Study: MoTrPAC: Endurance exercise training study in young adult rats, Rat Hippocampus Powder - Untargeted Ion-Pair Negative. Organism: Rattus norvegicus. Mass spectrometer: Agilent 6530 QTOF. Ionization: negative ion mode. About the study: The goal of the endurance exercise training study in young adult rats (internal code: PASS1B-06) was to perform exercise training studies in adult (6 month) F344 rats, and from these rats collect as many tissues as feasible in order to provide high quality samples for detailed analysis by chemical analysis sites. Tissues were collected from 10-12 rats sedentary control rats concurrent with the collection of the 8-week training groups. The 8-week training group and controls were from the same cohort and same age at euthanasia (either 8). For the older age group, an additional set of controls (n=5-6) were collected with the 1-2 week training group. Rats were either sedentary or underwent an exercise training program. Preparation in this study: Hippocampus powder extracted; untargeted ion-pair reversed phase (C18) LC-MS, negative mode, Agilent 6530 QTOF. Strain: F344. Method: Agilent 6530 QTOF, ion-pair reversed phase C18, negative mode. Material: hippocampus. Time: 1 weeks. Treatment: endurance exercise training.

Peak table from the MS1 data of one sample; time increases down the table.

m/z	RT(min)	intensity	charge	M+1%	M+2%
928.210	9.10	1.5e3	2	97	-
1029.222	9.10	1.4e3	1	59	42
661.127	9.10	1.3e3	-	-	-
939.202	9.10	1.3e3	-	-	-
656.111	9.11	3.9e3	-	-	-
881.191	9.13	1.2e3	1	72	-
903.173	9.13	9.8e2	-	-	-
1097.252	9.15	3.2e3	1	50	43
1119.233	9.15	2.2e3	1	59	53
762.068	9.15	1.0e3	-	-	-
397.036	9.16	1.6e3	-	-	-
507.084	9.16	1.3e3	-	-	-
117.020	9.18	3.7e3	-	-	-
1038.022	9.18	3.7e3	1	25	-
279.010	9.18	2.1e3	-	-	-
1148.222	9.18	1.4e3	1	46	44
1170.207	9.18	1.3e3	1	76	48
486.064	9.20	1.0e3	-	-	-
866.143	9.21	2.6e3	1	31	-
564.063	9.21	1.4e3	-	-	-
673.365	9.21	1.1e3	-	-	-
304.061	9.23	2.7e3	1	20	-
1055.197	9.23	2.3e3	1	37	76
1077.178	9.23	1.6e3	-	-	-
768.126	9.23	1.4e3	-	-	-
769.100	9.23	1.1e3	-	-	-
236.024	9.25	2.7e3	-	-	-
601.307	9.25	1.7e3	1	47	-
818.330	9.25	1.6e3	1	57	-
585.311	9.25	1.6e3	-	-	-
799.400	9.25	1.6e3	-	-	-
557.090	9.25	1.5e3	-	-	-
1033.218	9.25	1.5e3	-	-	-
632.099	9.25	1.3e3	-	-	-
421.064	9.25	1.2e3	-	-	-
146.966	9.26	4.6e3	-	-	-
868.139	9.26	2.3e3	1	32	-
842.425	9.26	2.0e3	1	39	-
888.124	9.26	1.5e3	-	-	-
621.288	9.26	1.2e3	-	-	-
579.074	9.26	1.0e3	-	-	-
824.177	9.28	3.5e3	1	31	-
720.098	9.28	3.0e3	-	-	-
795.422	9.28	2.3e3	1	33	17
982.183	9.28	1.5e3	-	-	-
931.136	9.28	1.4e3	-	-	-
805.074	9.28	1.3e3	-	-	-
692.333	9.28	1.2e3	-	-	-
404.149	9.28	1.1e3	-	-	-
130.944	9.28	1.1e3	-	-	-
837.087	9.30	4.1e3	1	32	-
815.104	9.30	4.1e3	-	-	-
322.045	9.30	2.7e3	-	-	-
59.015	9.30	2.5e3	-	-	-
717.125	9.30	1.9e3	-	-	-
859.068	9.30	1.8e3	-	-	-
973.112	9.30	1.4e3	1	38	-
751.396	9.30	1.1e3	-	-	-
783.096	9.30	9.9e2	-	-	-
689.047	9.31	3.9e3	-	-	-
1173.375	9.31	3.4e3	1	83	49
711.030	9.31	3.0e3	-	-	-
798.066	9.31	2.8e3	3	156	-
581.295	9.31	1.7e3	-	-	-
951.130	9.31	1.3e3	-	-	-
545.317	9.31	1.3e3	-	-	-
799.067	9.31	1.1e3	-	-	-
1133.355	9.33	4.0e3	1	39	-
672.009	9.33	3.1e3	-	-	-
1197.049	9.33	2.6e3	-	-	-
733.388	9.33	1.8e3	1	44	-
133.014	9.35	2.7e3	-	-	-
1054.017	9.35	1.8e3	-	-	-
912.111	9.35	1.5e3	-	-	-
691.052	9.35	1.2e3	-	-	-
934.095	9.35	1.1e3	-	-	-
330.045	9.36	3.7e3	-	-	-
1177.196	9.36	2.1e3	1	58	-
839.089	9.36	1.0e3	-	-	-
664.972	9.38	2.1e3	-	-	-
953.131	9.38	1.7e3	-	-	-
975.111	9.38	1.5e3	-	-	-
1178.119	9.38	1.4e3	-	-	-
645.243	9.38	1.1e3	-	-	-
778.047	9.40	2.0e3	-	-	-
823.082	9.40	1.7e3	1	46	-
982.087	9.40	1.4e3	-	-	-
819.072	9.41	2.7e3	-	-	-
994.117	9.41	2.1e3	1	36	-
643.117	9.41	1.7e3	1	39	-
1142.119	9.41	1.2e3	-	-	-
837.043	9.41	1.0e3	-	-	-
922.076	9.41	1.0e3	-	-	-
535.037	9.43	4.6e3	1	17	-
580.056	9.43	2.3e3	-	-	-
1016.099	9.43	2.0e3	1	30	-
732.066	9.43	1.3e3	-	-	-
764.086	9.45	1.6e3	-	-	-
1036.317	9.45	1.1e3	-	-	-
689.360	9.46	4.6e3	1	37	11
